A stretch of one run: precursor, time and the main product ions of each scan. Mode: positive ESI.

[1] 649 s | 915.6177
{"MZ": [89.0613, 133.0871, 177.1131, 255.2342, 283.2654, 284.2687, 309.2799, 311.2955],
 "I": [326, 897, 346, 515, 9999, 2068, 436, 434]}

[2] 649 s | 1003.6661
{"MZ": [133.0856, 177.1137, 255.2313, 283.2646, 284.2676, 309.2819, 310.2838, 311.2977, 312.3024, 1001.1732, 1001.6777],
 "I": [1078, 702, 655, 9999, 2416, 1517, 322, 702, 341, 562, 465]}

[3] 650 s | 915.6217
{"MZ": [89.0603, 133.0874, 177.1137, 255.2368, 283.2654, 284.2688, 309.2833, 311.2956],
 "I": [360, 834, 375, 374, 9999, 2289, 316, 466]}

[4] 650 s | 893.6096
{"MZ": [89.0605, 133.0866, 177.1139, 255.2338, 283.2653, 284.2704, 285.2701, 309.2791, 311.2952],
 "I": [309, 763, 481, 597, 9999, 1802, 338, 309, 475]}

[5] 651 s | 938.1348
{"MZ": [89.0603, 133.0864, 177.1131, 255.2341, 283.2653, 284.2688, 309.2812, 311.2970],
 "I": [352, 914, 395, 481, 9999, 1898, 530, 667]}

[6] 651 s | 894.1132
{"MZ": [133.0871, 177.1131, 255.2332, 283.2658, 284.2688, 311.2972],
 "I": [950, 489, 449, 9999, 2297, 651]}

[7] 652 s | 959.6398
{"MZ": [89.0608, 133.0867, 177.1145, 255.2337, 283.2654, 284.2687, 309.2812, 311.2951],
 "I": [409, 906, 376, 643, 9999, 2148, 1179, 737]}

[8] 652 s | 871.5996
{"MZ": [133.0866, 177.1125, 255.2327, 283.2654, 284.2686, 311.2945],
 "I": [891, 446, 537, 9999, 1771, 438]}

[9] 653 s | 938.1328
{"MZ": [89.0609, 133.0865, 177.1144, 255.2343, 283.2651, 284.2683, 309.2811, 311.2957],
 "I": [370, 886, 419, 530, 9999, 2054, 882, 652]}

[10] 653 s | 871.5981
{"MZ": [89.0605, 133.0874, 177.1138, 255.2349, 283.2650, 284.2685, 311.2965],
 "I": [339, 1050, 425, 620, 9999, 2330, 638]}

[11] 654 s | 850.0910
{"MZ": [133.0874, 255.2348, 283.2657, 284.2695, 311.2975],
 "I": [1005, 541, 9999, 1810, 557]}

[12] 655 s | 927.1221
{"MZ": [89.0604, 133.0869, 177.1145, 255.2343, 283.2658, 284.2700, 309.2819, 311.2954, 525.2932, 923.0751, 923.5798, 924.0814],
 "I": [346, 856, 302, 559, 9999, 2359, 1451, 691, 343, 307, 398, 303]}

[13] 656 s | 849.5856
{"MZ": [133.0873, 177.1140, 255.2337, 283.2655, 284.2692, 311.2956],
 "I": [788, 323, 480, 9999, 2129, 661]}

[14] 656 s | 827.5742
{"MZ": [133.0858, 177.1134, 255.2340, 283.2652, 284.2696, 285.2716, 311.2950],
 "I": [759, 303, 505, 9999, 1883, 333, 671]}

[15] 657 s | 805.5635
{"MZ": [133.0866, 255.2333, 283.2655, 284.2686, 311.2961],
 "I": [657, 629, 9999, 1880, 928]}

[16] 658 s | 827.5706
{"MZ": [89.0606, 133.0868, 177.1133, 255.2341, 283.2649, 284.2683, 285.2719, 311.2952],
 "I": [346, 1004, 386, 523, 9999, 2401, 325, 592]}

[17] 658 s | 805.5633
{"MZ": [89.0597, 133.0868, 255.2336, 283.2654, 284.2679, 311.2989],
 "I": [321, 619, 541, 9999, 2228, 633]}

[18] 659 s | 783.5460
{"MZ": [133.0866, 255.2314, 283.2655, 284.2692, 311.2941],
 "I": [489, 420, 9999, 2193, 537]}

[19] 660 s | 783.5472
{"MZ": [89.0609, 133.0877, 255.2337, 283.2655, 284.2694, 311.2966],
 "I": [362, 603, 514, 9999, 2417, 677]}

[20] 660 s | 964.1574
{"MZ": [89.0604, 133.0868, 177.1130, 283.2644, 284.2688, 309.2810, 310.2851, 311.2929, 960.1363, 960.6445],
 "I": [471, 1338, 549, 1545, 320, 9999, 2447, 527, 348, 445]}

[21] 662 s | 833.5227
{"MZ": [133.0870, 251.0425, 255.2343, 283.2653, 284.2688, 309.2832, 311.2963, 339.0972, 833.5258],
 "I": [622, 365, 721, 9999, 1501, 716, 833, 431, 3962]}

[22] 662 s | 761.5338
{"MZ": [95.0870, 133.0860, 239.2374, 255.2318, 283.2647, 284.2692, 285.2740, 309.2791, 311.2957, 375.2064],
 "I": [402, 1127, 428, 840, 9999, 2541, 336, 414, 1254, 313]}

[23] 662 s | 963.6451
{"MZ": [89.0608, 133.0857, 177.1123, 283.2640, 309.2810, 310.2841, 311.2915, 959.6251, 960.1334, 960.6357, 961.1516],
 "I": [439, 953, 508, 1554, 9999, 1720, 712, 425, 462, 451, 357]}

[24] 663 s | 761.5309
{"MZ": [89.0609, 133.0856, 239.2389, 255.2358, 283.2653, 284.2670, 311.2993],
 "I": [363, 701, 346, 1042, 9999, 2469, 508]}

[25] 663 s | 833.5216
{"MZ": [89.0600, 133.0859, 177.1125, 239.2374, 255.2343, 283.2652, 284.2669, 295.0703, 309.2804, 311.2995, 831.5485, 833.5216],
 "I": [510, 884, 331, 352, 597, 9999, 2228, 367, 2091, 834, 377, 4316]}

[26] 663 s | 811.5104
{"MZ": [133.0879, 239.2395, 251.0429, 255.2315, 283.2659, 284.2700, 295.0703, 309.2817, 311.2954, 811.5079],
 "I": [586, 459, 442, 499, 9999, 2597, 327, 1100, 1059, 4228]}

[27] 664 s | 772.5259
{"MZ": [89.0587, 133.0816, 255.2359, 283.2649, 284.2679, 309.2802, 311.2968, 768.9824, 769.4901, 769.9821],
 "I": [327, 369, 893, 9999, 2309, 343, 756, 1109, 944, 626]}

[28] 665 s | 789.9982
{"MZ": [123.1174, 133.0829, 177.1104, 239.2379, 251.0412, 255.2357, 283.2649, 284.2672, 295.0729, 309.2814, 311.2964, 339.0943, 788.4832, 789.9995],
 "I": [316, 755, 326, 454, 614, 808, 9999, 1741, 304, 410, 983, 329, 366, 4665]}

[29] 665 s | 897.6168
{"MZ": [133.0884, 177.1147, 283.2654, 284.2700, 287.1513, 297.2775, 309.2802, 310.2843, 311.2879, 893.5868, 894.0935, 894.5847, 895.0934, 895.5754],
 "I": [1412, 646, 2868, 626, 326, 708, 9999, 2491, 1022, 811, 1396, 991, 408, 308]}

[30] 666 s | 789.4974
{"MZ": [89.0608, 95.0870, 133.0862, 177.1157, 239.2359, 251.0422, 255.2306, 283.2649, 284.2684, 295.0673, 297.0660, 309.2812, 311.2968, 339.1055, 383.1202, 384.1330, 427.1478, 762.0056, 789.4962],
 "I": [483, 356, 712, 421, 405, 826, 462, 9999, 1649, 732, 577, 945, 1350, 405, 892, 384, 425, 413, 5107]}

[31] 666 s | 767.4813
{"MZ": [177.1136, 239.2406, 255.2330, 283.2093, 283.2642, 284.2715, 309.2725, 311.2989, 339.0976, 767.4849],
 "I": [549, 1007, 589, 658, 9999, 1573, 481, 595, 481, 6869]}

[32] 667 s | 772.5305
{"MZ": [109.0990, 133.0732, 253.0484, 255.2352, 283.2650, 284.2688, 309.2848, 311.2957, 757.4583, 757.9739, 768.9799, 769.4390, 769.4858, 769.9805, 770.4826, 770.9871],
 "I": [601, 478, 552, 490, 9999, 3249, 760, 711, 570, 503, 2097, 975, 1864, 576, 509, 699]}

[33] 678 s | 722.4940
{"MZ": [283.2625, 439.2080, 495.2696, 496.2732, 497.2717, 551.3304, 552.3322, 553.3329, 607.3945, 608.3950, 609.4005, 663.4559, 664.4590, 665.4566, 685.4389, 686.4456],
 "I": [681, 1199, 7885, 2229, 451, 9682, 3269, 441, 9999, 4209, 836, 7978, 3440, 875, 2868, 721]}

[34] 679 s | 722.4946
{"MZ": [283.2672, 439.2010, 495.2681, 496.2714, 497.2758, 551.3326, 552.3314, 553.3392, 607.3933, 608.3956, 609.4032, 663.4549, 664.4614, 665.4611, 685.4366, 686.4456],
 "I": [381, 1302, 7099, 2178, 336, 9213, 3750, 937, 9999, 3950, 721, 7240, 3008, 626, 2685, 774]}

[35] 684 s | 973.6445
{"MZ": [133.0857, 177.1133, 283.2646, 284.2675, 309.2797, 311.2947, 312.3015, 313.3029, 419.2213, 437.2420, 886.0834, 886.5872, 971.1376, 971.6627, 973.6348],
 "I": [1586, 1121, 9999, 1599, 1206, 9653, 2122, 757, 495, 461, 535, 540, 609, 757, 9433]}

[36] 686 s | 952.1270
{"MZ": [133.0875, 177.1123, 283.1706, 283.2642, 284.2680, 285.2732, 287.1472, 297.2833, 309.2850, 311.2961, 312.2991, 313.3017, 349.1822, 419.2322, 437.2344, 525.2990, 569.3235, 864.0571, 949.1333, 949.6137, 950.6046, 952.1254],
 "I": [1157, 402, 311, 8525, 1758, 323, 323, 350, 335, 8749, 1794, 465, 393, 317, 287, 372, 293, 278, 314, 426, 411, 9999]}

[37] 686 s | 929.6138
{"MZ": [89.0597, 133.0856, 177.1133, 239.2399, 283.2639, 284.2688, 311.2970, 312.2993, 463.2462, 525.2906, 569.3094, 842.0594, 927.1467, 927.6195, 929.6095],
 "I": [335, 1474, 485, 315, 9999, 2425, 9862, 2430, 356, 362, 330, 485, 583, 497, 8398]}

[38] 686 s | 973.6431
{"MZ": [89.0589, 133.0866, 177.1148, 283.2648, 283.3088, 284.2701, 297.2820, 311.2968, 312.2982, 419.2289, 481.2617, 525.2927, 885.5784, 886.0826, 886.5913, 962.6375, 971.1671, 971.6643, 973.6384],
 "I": [323, 2033, 503, 9267, 314, 1163, 349, 9530, 2827, 400, 352, 307, 388, 340, 355, 304, 845, 612, 9999]}

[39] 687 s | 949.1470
{"MZ": [89.0584, 133.0871, 137.0598, 177.1143, 221.1395, 283.2646, 284.2673, 311.2969, 312.3005, 525.2934, 863.5660, 864.0698, 945.6146, 949.1357],
 "I": [583, 1943, 349, 493, 301, 9418, 2217, 9999, 2387, 357, 436, 405, 487, 607]}

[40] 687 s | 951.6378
{"MZ": [89.0601, 133.0868, 177.1127, 283.2641, 284.2668, 285.2669, 311.2955, 312.2982, 481.2627, 864.0707, 949.1481, 949.6498, 951.6251],
 "I": [425, 1229, 614, 8909, 1741, 272, 9053, 1558, 328, 315, 290, 572, 9999]}

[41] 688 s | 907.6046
{"MZ": [89.0602, 133.0854, 177.1129, 283.2648, 284.2689, 287.1526, 311.2956, 312.3000, 313.3032, 525.2928, 907.5974],
 "I": [368, 1364, 590, 9082, 1393, 309, 9732, 2104, 297, 347, 9999]}

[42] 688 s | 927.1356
{"MZ": [89.0612, 133.0858, 177.1125, 283.2647, 284.2682, 311.2956, 312.3005, 927.1376],
 "I": [614, 1662, 619, 9706, 1745, 9999, 2534, 339]}

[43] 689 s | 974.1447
{"MZ": [89.0602, 133.0860, 177.1151, 239.2371, 283.2645, 284.2686, 285.2713, 305.1589, 311.2962, 312.2988, 313.3039, 525.2909, 613.3483, 886.5864, 971.1567, 971.6558, 972.1728, 974.1390],
 "I": [356, 810, 465, 257, 7299, 1716, 282, 254, 7655, 1832, 348, 253, 250, 311, 238, 468, 293, 9999]}

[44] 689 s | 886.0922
{"MZ": [89.0613, 133.0861, 177.1120, 283.2651, 284.2685, 311.2967, 312.3008, 331.1714, 419.2276, 525.2917, 886.0879],
 "I": [381, 1459, 831, 9196, 1590, 8366, 2549, 405, 295, 361, 9999]}

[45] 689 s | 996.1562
{"MZ": [89.0595, 133.0850, 177.1126, 283.2643, 284.2687, 309.2796, 311.2361, 311.2954, 312.2997, 313.3046, 437.2357, 481.2637, 525.2930, 569.3183, 908.0976, 987.5327, 993.1705, 993.6599, 994.1733, 996.1530],
 "I": [290, 1061, 674, 9132, 2404, 344, 322, 9515, 1950, 326, 419, 512, 424, 355, 491, 387, 538, 555, 538, 9999]}

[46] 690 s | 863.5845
{"MZ": [89.0625, 133.0866, 177.1151, 239.2337, 283.2657, 284.2667, 309.2828, 311.2961, 312.3000, 313.3046, 437.2396, 863.5741],
 "I": [436, 921, 384, 263, 7817, 1150, 428, 8216, 2024, 464, 295, 9999]}

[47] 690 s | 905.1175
{"MZ": [89.0612, 133.0865, 137.0629, 177.1132, 283.2646, 284.2691, 311.2962, 312.3002, 375.2027, 905.1177],
 "I": [446, 1119, 315, 905, 9833, 1976, 9999, 2190, 300, 331]}

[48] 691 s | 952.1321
{"MZ": [89.0595, 133.0873, 177.1133, 283.2650, 284.2679, 311.2968, 312.2982, 525.2902, 949.1507, 949.6528, 950.1509, 952.1275],
 "I": [534, 862, 538, 8710, 1449, 7172, 1606, 358, 329, 296, 350, 9999]}

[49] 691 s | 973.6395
{"MZ": [89.0599, 133.0867, 177.1133, 283.2642, 284.2675, 285.2708, 311.2959, 312.2997, 437.2387, 971.1703, 971.6603, 973.6399],
 "I": [437, 939, 636, 8232, 1752, 331, 9384, 2115, 326, 663, 473, 9999]}

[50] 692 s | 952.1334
{"MZ": [89.0610, 133.0865, 177.1142, 283.2644, 284.2674, 311.2961, 312.2989, 313.3026, 481.2636, 525.2897, 569.3165, 949.1336, 949.6458, 950.1418, 952.1273],
 "I": [297, 1400, 510, 7802, 1894, 9472, 1826, 379, 303, 303, 330, 342, 402, 285, 9999]}

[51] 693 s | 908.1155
{"MZ": [89.0593, 133.0861, 137.0622, 177.1116, 283.2643, 284.2686, 287.1539, 311.2970, 312.3008, 905.6164],
 "I": [500, 1559, 315, 578, 9999, 1536, 334, 9907, 2484, 330]}

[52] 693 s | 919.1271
{"MZ": [89.0603, 133.0871, 177.1141, 283.2652, 284.2671, 311.2965, 312.2983, 915.0774, 915.5829, 916.0847, 916.5773],
 "I": [394, 1225, 535, 8861, 1897, 9999, 2457, 616, 1274, 821, 442]}

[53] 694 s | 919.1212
{"MZ": [89.0595, 133.0860, 177.1134, 283.2647, 284.2685, 285.2704, 287.1489, 311.2967, 312.3007, 313.3026, 915.0820, 915.5830, 916.0743, 916.5829],
 "I": [412, 999, 385, 9999, 1767, 318, 331, 8236, 1930, 317, 800, 791, 876, 313]}

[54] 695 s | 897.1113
{"MZ": [89.0600, 133.0864, 177.1130, 283.2649, 284.2678, 311.2962, 312.3010, 393.2064, 437.2395, 481.2634, 893.0643, 893.5680, 894.0677, 894.5795],
 "I": [456, 769, 614, 9135, 2481, 9999, 2075, 388, 440, 459, 730, 1084, 855, 372]}

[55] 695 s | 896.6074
{"MZ": [89.0614, 133.0864, 177.1120, 283.2645, 284.2665, 311.2959, 312.2996, 313.3016, 481.2610, 892.5607, 893.0637, 893.5666, 894.0721, 894.5700],
 "I": [327, 914, 409, 9716, 1996, 9999, 2531, 313, 350, 861, 1670, 937, 699, 463]}

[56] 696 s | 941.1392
{"MZ": [89.0608, 133.0873, 177.1151, 283.2644, 284.2683, 285.2733, 309.2785, 311.2963, 312.2987, 525.2867, 569.3187, 937.0919, 937.5845, 938.0917],
 "I": [564, 1202, 521, 8422, 1666, 364, 370, 9999, 1968, 351, 322, 716, 948, 972]}

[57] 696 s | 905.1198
{"MZ": [133.0862, 177.1134, 283.2645, 284.2684, 311.2963, 312.2987, 525.2877, 905.1219],
 "I": [1700, 622, 9755, 1858, 9999, 1756, 396, 456]}

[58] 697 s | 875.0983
{"MZ": [89.0602, 133.0860, 283.2644, 284.2672, 311.2959, 312.2989, 437.2361, 481.2631, 871.0574, 871.5424, 872.0567, 872.5690, 873.0535],
 "I": [552, 770, 9315, 1572, 9999, 2447, 314, 504, 352, 1176, 710, 479, 453]}

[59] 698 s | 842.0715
{"MZ": [89.0601, 109.1014, 133.0874, 177.1152, 283.2643, 284.2683, 287.1442, 311.2957, 312.2984, 313.3033, 842.0591],
 "I": [541, 271, 758, 490, 8135, 2031, 284, 7820, 1616, 453, 9999]}

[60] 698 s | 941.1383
{"MZ": [89.0604, 133.0868, 175.0987, 177.1150, 283.2650, 284.2697, 285.2727, 305.1573, 311.2962, 312.3003, 313.3008, 437.2380, 525.2928, 569.3188, 924.5697, 925.0627, 937.0917, 937.5883, 938.0917, 938.6039, 939.0953],
 "I": [301, 1493, 461, 808, 9999, 1911, 380, 357, 9652, 2274, 324, 393, 435, 395, 363, 395, 883, 1622, 929, 537, 562]}

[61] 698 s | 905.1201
{"MZ": [89.0607, 133.0856, 177.1135, 283.2647, 284.2682, 285.2702, 311.2959, 312.2980, 481.2661, 819.5443],
 "I": [707, 1099, 457, 9164, 2328, 351, 9999, 2026, 312, 346]}

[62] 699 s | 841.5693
{"MZ": [133.0855, 177.1176, 267.2710, 283.2649, 284.2676, 285.2735, 287.1538, 311.2966, 312.2981, 331.1784, 481.2631, 841.5578],
 "I": [1214, 285, 237, 6835, 1437, 225, 227, 6420, 1433, 225, 242, 9999]}

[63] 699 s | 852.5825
{"MZ": [89.0587, 133.0869, 177.1123, 243.1189, 283.2648, 284.2666, 287.1506, 311.2960, 312.2996, 313.2987, 481.2581, 848.5371, 849.0419, 849.5426, 850.0385, 850.5315],
 "I": [559, 999, 369, 306, 9496, 2058, 308, 9999, 2529, 308, 322, 567, 2248, 2132, 1462, 517]}

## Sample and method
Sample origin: Leptospira
Instrument: maXis
Method: C18 LC-MS/MS positive mode, maXis
Medium: medium with vitamin B12
Strain: Paris
Data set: Leptospira-media-test
Repository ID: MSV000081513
